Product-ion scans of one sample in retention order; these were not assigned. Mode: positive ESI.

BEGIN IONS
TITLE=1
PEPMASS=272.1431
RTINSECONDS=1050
139.0553 5
140.0492 3
156.8822 3
165.0558 3
166.0646 3
167.0700 3
180.0782 2
202.0772 4
215.0778 4
228.0755 3
241.0928 5
242.0947 5
243.0999 28
244.1083 9
254.0980 4
256.1087 38
270.1304 6
272.1410 100
END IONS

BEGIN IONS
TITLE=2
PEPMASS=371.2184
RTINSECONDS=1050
73.0482 32
111.0459 4
129.0562 4
144.1011 10
149.0436 4
178.9652 7
191.0025 4
205.0176 5
207.0343 7
222.9368 9
248.9899 14
250.9657 51
265.0225 11
266.1507 4
266.9987 100
268.9810 5
281.0487 19
355.0681 33
END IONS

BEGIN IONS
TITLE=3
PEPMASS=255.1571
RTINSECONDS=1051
55.0593 15
72.9387 26
77.0422 20
84.9601 14
85.0317 5
107.0505 27
107.0885 5
115.0570 50
146.0771 6
147.0818 6
167.0716 100
END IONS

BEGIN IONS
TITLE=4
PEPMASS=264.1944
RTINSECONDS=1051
81.0679 5
93.0577 32
106.0635 8
139.1115 14
150.1256 66
151.1426 10
171.0929 3
190.9990 8
207.0272 6
246.1163 3
264.1941 100
END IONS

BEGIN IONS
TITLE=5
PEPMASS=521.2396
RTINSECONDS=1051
56.0522 5
70.0663 12
196.9830 10
263.1414 100
281.0493 23
358.0703 10
385.1732 10
521.2454 56
END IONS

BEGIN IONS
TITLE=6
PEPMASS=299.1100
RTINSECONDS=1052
67.0529 13
81.0762 7
84.9640 7
167.0606 7
181.0059 7
185.0976 14
192.9926 14
202.9971 11
205.0088 11
209.0276 30
211.0891 22
212.9990 15
250.9851 69
267.0183 25
271.0912 34
281.0682 13
283.0523 50
299.1138 100
END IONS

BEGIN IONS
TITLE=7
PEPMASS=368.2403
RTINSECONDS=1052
135.0735 53
165.0701 44
166.0788 30
166.9894 30
183.0938 16
204.0894 66
302.2094 100
332.2134 63
END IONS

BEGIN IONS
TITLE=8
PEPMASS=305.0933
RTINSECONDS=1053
93.0742 4
95.0891 6
117.0762 6
139.0553 4
203.0741 6
204.0765 27
204.0888 7
215.0687 6
216.0733 13
227.1306 4
229.0684 13
229.0822 16
230.0814 53
231.0913 56
242.0833 5
258.0819 20
259.0837 100
287.0798 14
END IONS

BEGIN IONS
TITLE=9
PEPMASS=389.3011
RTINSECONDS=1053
73.0477 59
74.0486 7
128.0698 9
129.0731 9
130.0594 19
145.1006 20
207.0294 12
215.0761 12
251.9434 26
251.9633 32
268.0008 100
286.0211 28
306.2467 43
353.2826 92
356.0537 23
356.0736 84
371.3079 8
372.1078 63
END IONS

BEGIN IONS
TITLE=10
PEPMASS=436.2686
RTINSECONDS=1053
67.0554 4
80.0530 7
105.0725 11
124.0383 100
125.0918 11
137.0969 5
149.0265 18
164.1049 8
171.1019 16
275.2044 4
277.2097 7
289.0850 4
293.2123 4
418.2518 7
436.2623 30
END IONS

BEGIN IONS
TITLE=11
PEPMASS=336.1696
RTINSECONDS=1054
131.0883 5
143.8818 4
193.0776 28
205.0472 4
234.0798 8
234.0999 72
293.1132 3
336.1719 100
END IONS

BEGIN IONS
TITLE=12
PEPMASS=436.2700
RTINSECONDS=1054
71.0871 7
81.0742 28
124.0378 100
125.0991 15
134.0667 13
149.0213 7
166.0906 10
194.0901 15
222.0874 12
436.2665 67
END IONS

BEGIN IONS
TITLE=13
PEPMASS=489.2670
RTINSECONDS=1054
86.0986 3
116.0690 2
229.1544 3
261.1599 3
374.2288 1
374.2456 6
443.1185 3
461.2404 3
471.2704 2
489.2675 100
END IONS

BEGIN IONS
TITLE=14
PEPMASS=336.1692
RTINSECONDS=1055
91.0538 6
105.0695 5
167.0668 6
193.0738 32
195.0979 4
209.0953 4
209.1105 10
231.1454 7
234.1014 100
300.2301 11
END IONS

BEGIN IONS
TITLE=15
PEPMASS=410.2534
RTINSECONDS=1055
81.0758 9
91.0538 19
93.0584 10
121.0705 22
132.1024 58
133.0635 58
138.0899 47
147.0774 61
154.0836 25
214.1218 44
229.1597 31
271.1718 66
276.1109 34
277.2142 34
392.2388 100
END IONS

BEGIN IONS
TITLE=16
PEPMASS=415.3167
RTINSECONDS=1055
70.0675 12
72.0829 32
128.0624 13
239.1749 30
240.1591 62
255.1692 19
257.1871 80
325.1300 13
343.2685 28
344.2359 14
344.2725 14
361.2904 81
379.2844 31
379.3080 29
380.2684 18
397.2902 57
397.3098 67
415.3206 100
END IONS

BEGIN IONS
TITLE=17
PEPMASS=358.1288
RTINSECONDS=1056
110.0646 3
134.0633 5
135.0495 8
152.0621 4
174.0544 6
198.1006 5
201.0443 3
214.0949 5
215.0965 10
216.1062 3
240.0927 13
243.0816 21
244.0934 100
244.1353 7
269.0964 5
340.1221 20
341.0801 15
358.1302 10
END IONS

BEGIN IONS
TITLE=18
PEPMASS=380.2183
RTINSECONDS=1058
137.0666 3
150.0662 6
160.1134 3
165.1051 6
177.1006 4
178.0638 9
179.1148 8
205.0942 4
221.1208 6
248.1395 5
262.1927 3
290.1874 10
294.1368 3
294.1789 3
308.2672 4
336.1902 100
362.1997 5
380.2226 21
END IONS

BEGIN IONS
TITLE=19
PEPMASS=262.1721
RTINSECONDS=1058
55.9360 27
56.9651 14
72.9355 61
192.9950 100
244.1685 56
END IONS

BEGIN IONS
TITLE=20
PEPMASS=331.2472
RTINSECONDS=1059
67.0569 8
81.0714 18
91.0537 22
93.0681 30
95.0897 5
98.9831 58
103.0584 16
128.0649 12
130.0537 17
135.1169 6
149.1229 12
167.0477 26
195.0695 100
211.0313 7
243.0804 16
271.1348 13
285.1023 43
313.0412 41
END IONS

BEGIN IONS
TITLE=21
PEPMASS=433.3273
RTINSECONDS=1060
117.0684 5
123.0773 5
167.0669 18
169.0472 12
211.0959 7
214.1466 10
216.0943 10
218.1145 7
221.1271 11
267.1277 35
285.1596 12
317.2153 13
335.2172 58
350.2528 22
387.2074 100
415.2077 10
415.2705 29
433.3263 20
END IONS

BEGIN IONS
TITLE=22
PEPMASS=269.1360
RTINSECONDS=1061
67.0569 45
79.0542 73
81.0320 49
91.0559 26
105.0667 28
109.0993 57
147.1177 100
END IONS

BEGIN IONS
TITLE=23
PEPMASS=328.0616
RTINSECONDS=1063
55.0588 14
72.9394 16
98.9875 13
100.0762 20
114.9436 14
126.9885 11
132.0799 11
163.9904 9
186.9976 41
194.0066 14
207.0345 14
208.0184 29
216.0334 20
220.0531 10
221.0759 20
236.0527 51
264.0436 100
328.0656 24
END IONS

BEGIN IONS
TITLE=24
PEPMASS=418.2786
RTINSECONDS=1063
88.0386 27
106.0475 42
111.0836 12
125.1046 19
132.1058 20
167.0760 30
171.0927 30
234.1452 35
242.1880 45
258.1605 28
266.2141 38
300.1687 100
382.3058 34
383.2992 57
400.1704 35
400.2339 23
400.2763 23
400.3162 87
END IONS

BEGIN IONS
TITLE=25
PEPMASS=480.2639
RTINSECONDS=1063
70.0682 4
135.0810 4
168.0288 4
224.1005 5
229.1514 12
251.1236 95
252.1303 100
434.1057 7
434.1571 9
END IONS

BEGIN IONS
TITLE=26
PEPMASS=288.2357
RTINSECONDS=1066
65.0418 10
70.0758 16
72.9428 42
77.0438 22
79.0586 22
84.9640 6
86.0940 53
87.1047 48
112.9933 7
126.0970 28
127.0067 14
134.1043 29
140.9933 67
147.1134 15
172.8664 100
174.1513 17
185.0720 34
198.1205 27
END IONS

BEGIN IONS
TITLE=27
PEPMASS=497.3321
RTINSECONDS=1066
70.0740 14
161.0550 16
171.0920 22
251.0994 27
261.2133 28
277.1508 28
279.2267 57
289.1927 15
338.1776 16
425.2896 79
443.3068 27
451.1095 36
451.1694 18
451.2279 27
479.1962 65
479.2237 42
479.3371 28
497.3270 100
END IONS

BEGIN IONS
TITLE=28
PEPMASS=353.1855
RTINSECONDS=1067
70.0705 5
93.0675 3
109.0641 3
117.0671 3
130.0603 2
143.0739 2
189.0198 8
194.0981 4
209.0934 15
237.1033 7
237.1156 7
239.1171 30
251.1131 5
251.1248 5
252.1261 2
265.1423 5
335.2053 11
353.1858 100
END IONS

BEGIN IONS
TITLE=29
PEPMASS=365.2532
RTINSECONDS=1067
55.0581 10
69.0727 10
72.0811 29
79.0562 8
91.0534 13
93.0717 11
109.0969 9
121.1003 5
125.0928 5
129.0684 5
135.1212 10
147.0674 5
151.1116 6
155.1080 13
211.1310 16
220.1310 100
293.2136 39
301.1862 12
END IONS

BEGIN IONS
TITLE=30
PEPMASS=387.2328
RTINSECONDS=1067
131.0827 8
159.1187 17
228.9187 20
313.1930 47
324.1273 12
351.2642 100
END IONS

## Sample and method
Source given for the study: vinegar
Mass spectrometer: Agilent 5977B,  TripleTOF5600
Sample: material: commercial vinegar
Data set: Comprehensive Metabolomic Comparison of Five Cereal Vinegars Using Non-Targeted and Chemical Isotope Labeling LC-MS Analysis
